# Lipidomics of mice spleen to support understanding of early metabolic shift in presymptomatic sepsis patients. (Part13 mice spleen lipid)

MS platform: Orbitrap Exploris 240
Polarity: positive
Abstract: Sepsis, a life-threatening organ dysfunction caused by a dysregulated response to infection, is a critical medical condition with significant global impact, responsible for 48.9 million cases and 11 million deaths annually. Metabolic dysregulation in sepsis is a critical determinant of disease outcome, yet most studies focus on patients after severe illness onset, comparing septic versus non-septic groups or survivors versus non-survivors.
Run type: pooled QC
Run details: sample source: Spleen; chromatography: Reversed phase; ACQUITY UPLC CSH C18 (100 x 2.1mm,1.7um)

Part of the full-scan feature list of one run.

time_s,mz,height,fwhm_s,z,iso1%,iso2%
243,709.148,5.2e6,5,1,65,47
243,746.238,4.6e6,5,1,68,50
243,850.179,2.3e6,3,-,-,-
243,851.179,2.3e6,3,1,76,37
243,586.438,2.1e6,4,1,34,8
243,730.208,1.2e6,3,1,53,-
243,513.349,1.1e6,4,1,39,-
243,809.222,1.0e6,3,1,77,43
243,868.189,9.0e5,3,1,57,55
243,806.121,8.5e5,4,1,73,33
243,805.120,8.1e5,5,-,-,-
243,718.208,7.6e5,3,1,51,53
243,558.406,6.5e5,3,-,-,-
243,864.194,6.2e5,5,1,85,67
243,896.219,6.1e5,4,1,76,71
243,878.210,5.4e5,5,1,89,72
243,464.374,5.2e5,7,1,26,-
244,707.191,3.2e6,3,1,42,16
244,725.120,2.3e6,5,1,64,57
244,764.180,1.1e6,8,1,53,23
244,597.114,6.8e5,4,-,-,-
244,840.157,6.1e5,4,1,73,72
245,836.543,1.8e6,7,1,54,17
245,429.089,1.1e6,7,1,39,-
246,538.181,4.2e6,5,1,52,34
246,656.226,2.6e6,6,1,62,42
246,598.148,2.2e6,6,-,-,-
246,600.146,7.7e5,9,-,-,-
246,880.262,7.7e5,3,-,-,-
246,908.293,7.3e5,8,-,-,-
246,909.294,7.0e5,5,1,78,-
246,447.099,5.2e5,12,-,-,-
246,852.230,6.5e6,5,1,83,70
246,664.286,7.8e5,4,1,49,-
246,881.263,7.5e5,3,1,73,44
246,398.399,7.2e5,4,-,-,-
247,419.316,7.0e5,10,-,-,-
247,684.203,6.1e5,4,-,-,-
247,441.298,4.9e5,5,-,-,-
247,505.087,5.9e6,4,1,47,29
247,707.169,4.0e6,4,1,64,47
247,723.143,3.7e6,5,1,67,56
247,744.261,3.6e6,5,1,69,55
247,577.127,3.0e6,4,1,57,34
247,489.055,2.2e6,4,1,49,-
247,759.276,2.1e6,5,1,72,-
247,637.184,8.0e5,3,-,-,-
247,638.185,5.7e5,2,-,-,-
248,685.186,4.5e6,5,1,61,48
248,445.120,4.2e6,6,1,44,24
248,312.326,6.3e5,2,-,-,-
248,718.228,5.6e5,3,-,-,-
248,639.182,4.7e5,3,-,-,-
249,355.070,2.7e6,7,1,25,12
249,716.228,1.1e6,5,-,-,-
249,203.086,2.5e6,4,-,-,-
249,209.102,2.1e6,4,-,-,-
249,598.285,1.8e6,4,-,-,-
249,536.165,1.6e6,4,-,-,-
249,623.235,1.5e6,4,-,-,-
249,415.037,1.2e6,5,1,45,-
249,632.192,1.1e6,18,-,-,-
249,223.060,8.4e5,3,-,-,-
249,622.237,8.4e5,3,-,-,-
249,581.198,8.0e5,5,1,52,-
249,359.028,7.2e5,5,-,-,-
249,635.148,5.4e5,12,-,-,-
249,336.260,5.2e5,5,-,-,-
250,299.062,5.9e6,5,-,-,-
250,638.271,5.1e6,5,1,65,46
250,617.153,2.8e6,5,1,51,42
250,281.053,1.4e6,5,-,-,-
250,610.240,1.2e6,5,1,48,53
250,579.197,9.8e5,5,-,-,-
250,601.180,9.0e5,4,-,-,-
250,580.197,8.7e5,3,-,-,-
250,223.067,8.2e5,3,-,-,-
250,301.059,5.3e5,5,-,-,-
251,503.887,3.8e6,5,2,54,-
251,300.061,1.3e6,4,-,-,-
251,652.285,1.0e6,4,1,53,-
251,537.166,9.3e5,5,-,-,-
251,602.179,5.8e5,4,-,-,-
251,673.240,4.9e5,10,-,-,-
251,633.150,1.6e6,11,1,43,-
251,1006.766,8.6e5,5,1,93,-
251,880.209,8.1e5,3,-,-,-
251,684.258,6.6e5,7,-,-,-
251,595.159,6.5e5,3,-,-,-
251,864.193,5.2e5,3,1,88,-
252,822.147,6.4e6,4,1,80,72
252,850.178,1.0e6,4,-,-,-
252,851.179,9.9e5,3,1,81,38
252,492.405,7.2e5,19,-,-,-
252,419.316,6.4e5,4,-,-,-
252,879.210,5.5e5,5,-,-,-
253,649.125,1.1e6,7,1,60,45
255,852.230,4.0e6,5,1,74,62
255,431.068,7.3e5,5,1,41,26
256,758.276,4.7e6,5,1,69,47
